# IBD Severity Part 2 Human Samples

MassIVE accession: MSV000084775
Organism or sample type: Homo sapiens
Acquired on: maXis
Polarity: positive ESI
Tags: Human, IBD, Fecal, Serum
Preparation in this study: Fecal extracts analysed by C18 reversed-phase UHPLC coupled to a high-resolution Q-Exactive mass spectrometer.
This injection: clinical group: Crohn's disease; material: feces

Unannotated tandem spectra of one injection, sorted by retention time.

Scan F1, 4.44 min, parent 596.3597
73.0282, 9; 87.0439, 6
89.0592, 28; 102.0663, 3
124.0807, 7; 126.0921, 2
131.0680, 2; 133.0866, 28
134.0882, 3; 144.0768, 13
166.0879, 7; 177.1117, 15
180.1034, 3; 210.1170, 4
221.1398, 2; 303.1723, 4
343.1637, 10; 344.1702, 17
345.1804, 66; 346.1831, 10
375.2031, 2; 468.2467, 2
469.2400, 2; 470.2669, 100
471.2689, 27; 472.2742, 3
479.2419, 3; 593.3259, 6

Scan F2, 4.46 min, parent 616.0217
87.0449, 20; 89.0597, 85
102.0688, 26; 111.0726, 10
124.0808, 23; 131.0713, 12
133.0849, 100; 134.0896, 9
144.0764, 67; 146.0930, 23
155.0984, 14; 159.0949, 10
166.0891, 82; 177.1109, 84
188.1017, 22; 210.1146, 23
211.1246, 10; 221.1396, 17
232.1269, 12; 265.1631, 15
276.1575, 8; 331.1710, 8
375.1968, 8; 393.2106, 12
427.7119, 8; 525.2909, 9
614.0050, 48; 614.3365, 59

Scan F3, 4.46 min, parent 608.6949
73.0309, 5; 80.0548, 12
89.0592, 73; 91.0757, 4
102.0664, 38; 117.0912, 12
124.0807, 52; 133.0863, 100
134.0882, 13; 144.0777, 33
146.0944, 12; 155.0987, 28
159.1012, 11; 166.0905, 42
168.1051, 5; 177.1126, 92
188.1025, 21; 199.1239, 6
210.1158, 12; 212.1349, 7
219.1226, 7; 221.1365, 16
232.1293, 10; 243.1526, 5
254.1443, 11; 303.1618, 5
309.1883, 5; 375.1934, 6

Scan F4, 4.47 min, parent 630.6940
89.0596, 7; 111.0443, 2
117.0917, 2; 124.0788, 2
129.0520, 2; 133.0853, 14
144.0762, 7; 155.0695, 2
166.0928, 9; 177.1136, 8
188.1036, 5; 191.7723, 3
210.1149, 10; 221.1376, 5
235.7939, 3; 276.1557, 5
298.1696, 3; 375.1920, 3
522.8813, 2; 558.8130, 2
611.1985, 2; 612.9626, 2
613.3372, 2; 622.0182, 2
628.6819, 20; 629.0164, 7
630.6856, 100

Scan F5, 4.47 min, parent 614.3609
73.0282, 14; 87.0440, 13
89.0588, 46; 102.0693, 16
124.0797, 18; 133.0855, 100
134.0898, 7; 144.0755, 57
155.0978, 21; 159.1026, 7
166.0896, 66; 175.0939, 8
177.1120, 79; 178.1166, 10
188.1016, 37; 199.1226, 7
210.1166, 25; 221.1388, 26
222.1416, 9; 232.1296, 19
254.1391, 13; 309.1914, 13
393.2079, 11; 437.2432, 18
481.2644, 18; 504.1845, 7
542.8024, 6; 614.3542, 9

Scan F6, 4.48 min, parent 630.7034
89.0578, 54; 102.0657, 18
122.0626, 7; 124.0790, 42
131.0692, 16; 133.0844, 100
134.0869, 10; 144.0760, 62
146.0971, 15; 155.0962, 14
166.0867, 36; 168.1048, 17
175.0939, 11; 177.1110, 56
178.1138, 7; 188.1005, 37
199.1212, 6; 210.1151, 15
219.1216, 6; 221.1362, 34
232.1248, 12; 254.1396, 8
265.1584, 12; 393.2058, 8
437.2354, 7; 569.3118, 7
628.6765, 9; 629.0134, 31

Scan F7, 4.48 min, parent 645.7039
89.0602, 6; 133.0851, 36
144.0757, 24; 146.0923, 6
165.0848, 6; 166.0887, 37
177.1114, 25; 188.0999, 24
206.7740, 5; 210.1172, 10
221.1363, 6; 235.7902, 5
243.1208, 6; 254.1411, 9
265.1566, 15; 331.1639, 5
331.7147, 5; 449.2451, 9
582.1258, 5; 616.9493, 6
643.3502, 8; 643.6848, 31
644.0057, 100

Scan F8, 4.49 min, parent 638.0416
89.0590, 48; 102.0672, 7
124.0795, 19; 133.0853, 100
144.0761, 31; 146.0936, 14
166.0880, 74; 168.1060, 7
175.0951, 13; 177.1105, 69
188.1017, 41; 190.1176, 9
199.0922, 6; 210.1138, 31
221.1362, 20; 222.1390, 6
232.1281, 28; 233.1285, 8
234.1192, 7; 235.7916, 8
243.1510, 9; 250.7993, 10
254.1390, 12; 280.1529, 7
309.2053, 8; 331.1699, 7
393.2053, 8; 636.3309, 6

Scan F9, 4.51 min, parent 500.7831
89.0587, 68; 102.0650, 16
122.0642, 19; 124.0795, 47
133.0854, 100; 137.0613, 30
144.0762, 44; 146.0635, 12
146.0927, 15; 166.0905, 61
177.1098, 59; 178.1147, 14
188.0999, 26; 210.1134, 17
221.1352, 27; 240.1089, 27
254.1401, 11; 262.1264, 13
283.1725, 16; 393.2005, 25
437.2370, 14; 479.2489, 12
497.7620, 13; 499.2643, 55

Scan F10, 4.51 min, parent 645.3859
89.0582, 43; 102.0682, 31
124.0796, 28; 131.0683, 10
133.0834, 100; 144.0753, 31
166.0880, 39; 177.1118, 81
188.1006, 76; 189.1049, 13
210.1136, 26; 221.1388, 44
230.1479, 11; 232.1219, 15
243.1457, 18; 254.1341, 13
349.1825, 12; 481.2684, 12
512.5222, 11; 643.3562, 22
643.6951, 13

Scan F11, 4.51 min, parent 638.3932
87.0406, 10; 89.0604, 30
102.0666, 27; 111.0739, 6
124.0784, 42; 131.0641, 6
133.0845, 100; 144.0751, 16
146.0917, 24; 155.0968, 24
168.1012, 10; 177.1101, 33
178.1176, 11; 188.1030, 7
199.1220, 18; 210.1203, 7
219.1208, 13; 221.1348, 21
232.1256, 8; 236.1522, 5
243.1483, 11; 437.2338, 7
602.0172, 14; 622.0449, 7

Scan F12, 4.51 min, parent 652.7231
72.0809, 4; 89.0586, 57
102.0673, 12; 115.0727, 5
117.0915, 7; 124.0786, 26
131.0673, 9; 133.0843, 100
134.0868, 7; 144.0744, 13
146.0930, 15; 155.0970, 29
166.0936, 5; 168.1039, 10
175.0940, 11; 177.1113, 82
178.1142, 9; 188.1015, 18
199.1257, 11; 204.0861, 5
210.1122, 7; 219.1199, 9
221.1362, 28; 254.1382, 19
265.1656, 12; 267.1739, 4
486.2948, 5; 551.3042, 4

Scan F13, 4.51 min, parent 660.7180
89.0578, 43; 117.0924, 11
124.0782, 13; 131.0704, 12
133.0854, 100; 134.0878, 7
144.0758, 44; 146.0923, 11
155.0991, 24; 161.1140, 8
166.0888, 21; 177.1115, 43
178.1140, 9; 188.1005, 37
193.1072, 11; 199.1266, 8
210.1141, 16; 221.1151, 11
221.1366, 25; 232.1295, 11
243.1524, 7; 265.1630, 8
283.1695, 6; 309.1948, 6
349.1826, 6; 657.3564, 7
658.0183, 11; 658.3579, 16

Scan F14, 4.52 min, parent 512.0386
80.0527, 29; 89.0588, 78
102.0669, 22; 124.0790, 27
133.0840, 100; 137.0652, 18
144.0760, 50; 149.0863, 19
166.0887, 33; 168.1062, 25
177.1109, 77; 188.1002, 32
206.7764, 18; 207.7876, 15
210.1132, 75; 221.1365, 31
232.1270, 40; 262.1290, 14
349.1765, 19; 373.1889, 12
434.3224, 16; 437.2433, 16
449.8688, 15; 460.4319, 13
508.7744, 17; 510.2699, 95
510.5211, 45

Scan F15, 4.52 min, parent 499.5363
73.0272, 15; 73.0650, 10
80.0537, 38; 87.0423, 7
89.0589, 49; 90.0605, 7
99.9872, 6; 102.0665, 38
124.0795, 22; 131.0707, 7
133.0843, 100; 144.0739, 21
146.0909, 13; 159.0981, 10
166.0881, 26; 168.1038, 12
177.1096, 48; 178.1112, 5
188.0993, 8; 196.0830, 11
199.1241, 11; 232.1297, 8
303.1327, 7; 375.1908, 9
436.2280, 7; 437.3000, 5
481.2502, 6; 494.2617, 7

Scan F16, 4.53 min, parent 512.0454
73.0275, 8; 80.0539, 7
89.0590, 52; 102.0669, 42
111.0721, 7; 124.0795, 30
133.0865, 100; 137.0628, 16
144.0764, 36; 146.0916, 22
155.0983, 15; 166.0894, 37
168.1033, 10; 175.0882, 7
177.1132, 44; 188.1022, 18
190.1161, 9; 199.1286, 7
210.1161, 18; 218.1021, 7
219.1283, 8; 221.1381, 15
232.1266, 16; 265.1657, 8
393.2121, 11; 437.2374, 10
481.2646, 13; 510.5153, 12

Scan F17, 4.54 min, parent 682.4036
87.0459, 6; 89.0590, 40
102.0684, 20; 117.0922, 12
124.0797, 31; 131.0693, 13
133.0862, 100; 134.0904, 10
144.0775, 27; 155.0987, 37
166.0866, 8; 168.1046, 7
175.0960, 8; 177.1122, 68
187.0984, 7; 188.1009, 8
199.1263, 21; 210.1145, 9
212.1299, 5; 219.1232, 5
221.1380, 17; 222.1427, 8
254.1399, 7; 264.1619, 6
265.1617, 13; 316.8510, 6
350.8918, 5; 552.6917, 5

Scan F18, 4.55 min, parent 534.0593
73.0279, 11; 80.0542, 9
87.0437, 14; 89.0585, 66
90.0623, 8; 102.0673, 20
117.0926, 12; 124.0801, 35
133.0858, 100; 144.0756, 60
146.0922, 15; 152.0631, 7
155.1014, 9; 166.0904, 35
177.1107, 50; 188.1037, 18
190.0964, 7; 210.1149, 18
221.1386, 26; 232.1293, 19
254.1440, 18; 353.1884, 9
437.2344, 10; 525.2859, 20
532.2887, 18; 532.5397, 29

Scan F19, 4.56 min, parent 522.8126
73.0287, 7; 80.0543, 22
87.0459, 12; 89.0599, 70
102.0668, 39; 115.0747, 5
117.0887, 9; 124.0811, 43
131.0592, 5; 133.0852, 100
134.0872, 6; 144.0753, 9
146.0923, 17; 149.0855, 7
155.0984, 27; 166.0906, 11
168.1029, 8; 177.1114, 44
188.1048, 3; 189.8023, 3
213.7965, 5; 221.1388, 15
339.1577, 4; 415.2662, 4

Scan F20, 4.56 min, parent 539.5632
73.0273, 8; 80.0551, 12
87.0427, 13; 89.0592, 54
102.0679, 27; 124.0792, 19
133.0864, 100; 137.0630, 10
144.0756, 37; 146.0947, 16
155.0978, 21; 166.0891, 46
168.1069, 18; 175.0858, 13
177.1123, 75; 188.1042, 45
210.1185, 17; 221.1168, 11
221.1384, 21; 232.1286, 19
243.1533, 7; 249.1182, 7
254.1407, 19; 393.2126, 11
424.8331, 7; 437.2339, 7
481.2691, 10; 525.2958, 8

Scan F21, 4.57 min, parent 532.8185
73.0288, 17; 80.0548, 24
87.0437, 13; 89.0596, 58
102.0674, 52; 111.0732, 8
113.0581, 4; 117.0920, 7
124.0804, 37; 131.0701, 8
133.0858, 100; 134.0899, 6
144.0766, 9; 146.0959, 18
155.0981, 19; 166.0900, 13
174.0733, 5; 175.0907, 7
177.1109, 45; 178.1162, 12
188.1060, 8; 210.1161, 5
221.1383, 15; 305.1576, 6
330.9049, 4; 349.1844, 7
393.2111, 12; 437.2335, 7

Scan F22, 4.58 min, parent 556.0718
80.0541, 16; 87.0428, 8
89.0593, 88; 102.0668, 20
117.0896, 9; 124.0798, 34
131.0713, 10; 133.0857, 100
134.0898, 17; 144.0765, 59
146.0931, 23; 166.0914, 50
168.1077, 21; 175.0915, 16
177.1121, 61; 188.1016, 34
221.1338, 22; 232.1257, 13
243.1209, 9; 254.1425, 25
265.1658, 12; 375.1986, 8
393.2065, 8; 525.2835, 10
552.7911, 8; 554.3021, 23
554.5513, 18

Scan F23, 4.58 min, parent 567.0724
89.0604, 19; 133.0853, 20
137.0656, 4; 144.0758, 13
146.0915, 4; 166.0915, 6
175.0973, 3; 177.1117, 13
188.1031, 14; 191.7689, 3
210.1137, 5; 221.1456, 5
236.1295, 4; 240.1113, 4
254.1441, 8; 265.1423, 5
279.8258, 4; 380.8775, 3
438.8106, 3; 546.8189, 3
552.7941, 3; 563.8035, 6
565.3094, 29; 565.5648, 17
567.0649, 100

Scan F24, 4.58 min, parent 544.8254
73.0285, 14; 80.0538, 16
87.0444, 8; 89.0594, 69
102.0674, 42; 111.0717, 10
117.0894, 8; 124.0810, 87
125.0831, 7; 133.0854, 100
134.0894, 6; 137.0638, 8
144.0759, 23; 146.0932, 16
155.0984, 28; 166.0875, 15
168.1056, 8; 175.0977, 6
177.1113, 54; 188.1012, 7
210.1145, 7; 221.1402, 18
232.1270, 6; 254.1409, 7
265.1622, 6; 394.2036, 7
481.2644, 8; 543.2888, 11

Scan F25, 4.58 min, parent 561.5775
80.0544, 6; 87.0444, 5
89.0600, 22; 90.0619, 6
102.0685, 18; 117.0901, 5
124.0801, 27; 133.0856, 100
137.0639, 8; 144.0760, 41
146.0931, 14; 155.0978, 15
166.0905, 39; 175.0874, 7
177.1116, 35; 188.1017, 20
210.1157, 15; 221.1382, 18
221.7828, 5; 232.1278, 23
254.1447, 12; 265.1635, 6
349.1862, 6; 393.2076, 5
437.2307, 7; 481.2571, 5
525.2830, 9; 545.0499, 7

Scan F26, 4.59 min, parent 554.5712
73.0282, 11; 80.0539, 17
87.0437, 18; 89.0596, 57
102.0667, 56; 103.0699, 5
111.0714, 6; 124.0805, 47
133.0860, 100; 134.0891, 7
144.0777, 37; 146.0936, 28
155.0995, 25; 166.0914, 28
168.1081, 5; 175.0947, 5
177.1120, 70; 188.1027, 23
193.1075, 5; 210.1143, 8
221.1366, 14; 232.1289, 6
265.1624, 11; 371.2260, 5
421.0417, 5; 437.2402, 5
459.2756, 6; 494.2838, 5

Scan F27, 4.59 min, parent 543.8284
73.0284, 10; 73.0651, 13
80.0550, 37; 87.0431, 10
88.0490, 6; 89.0594, 55
102.0681, 32; 111.0711, 8
113.0596, 8; 124.0808, 37
133.0851, 100; 134.0871, 8
144.0774, 9; 146.0946, 26
168.1020, 5; 175.0963, 7
177.1121, 46; 215.8178, 6
221.1337, 14; 222.1472, 8
265.1660, 15; 324.8988, 6
386.8803, 6; 527.9606, 6

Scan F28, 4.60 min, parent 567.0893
73.0285, 5; 80.0541, 6
87.0428, 12; 89.0596, 49
90.0660, 5; 102.0676, 36
111.0704, 7; 117.0911, 7
124.0801, 45; 131.0676, 7
133.0858, 100; 134.0892, 10
144.0779, 22; 146.0935, 25
155.0987, 23; 166.0889, 20
168.1065, 11; 175.0937, 8
177.1124, 73; 188.1016, 16
190.1225, 5; 196.0840, 6
199.1212, 7; 210.1132, 9
221.1389, 23; 232.1268, 16
265.1614, 6; 437.2410, 5

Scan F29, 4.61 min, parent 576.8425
73.0298, 7; 80.0545, 18
87.0430, 6; 89.0593, 44
102.0679, 27; 124.0804, 40
131.0709, 6; 133.0856, 100
134.0883, 5; 144.0771, 20
146.0942, 27; 155.0992, 13
166.0898, 18; 168.1081, 8
175.0925, 4; 177.1118, 48
178.1151, 4; 188.1020, 14
199.1237, 4; 207.7858, 4
210.1145, 6; 221.1367, 19
232.1344, 5; 254.1431, 7
283.1720, 5; 415.2502, 4
437.2306, 4; 481.2634, 4

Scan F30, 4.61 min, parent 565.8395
73.0293, 13; 80.0545, 9
87.0434, 8; 89.0599, 31
90.0630, 4; 102.0681, 27
111.0736, 6; 124.0808, 35
133.0859, 100; 134.0882, 7
144.0753, 8; 146.0933, 13
155.1003, 25; 157.0812, 4
166.0877, 11; 168.1049, 10
177.1124, 81; 188.1007, 9
190.1197, 7; 199.1266, 6
210.1144, 6; 221.1361, 11
232.1291, 4; 254.1408, 5
265.1617, 6; 291.1904, 5
437.2353, 4; 527.9427, 4
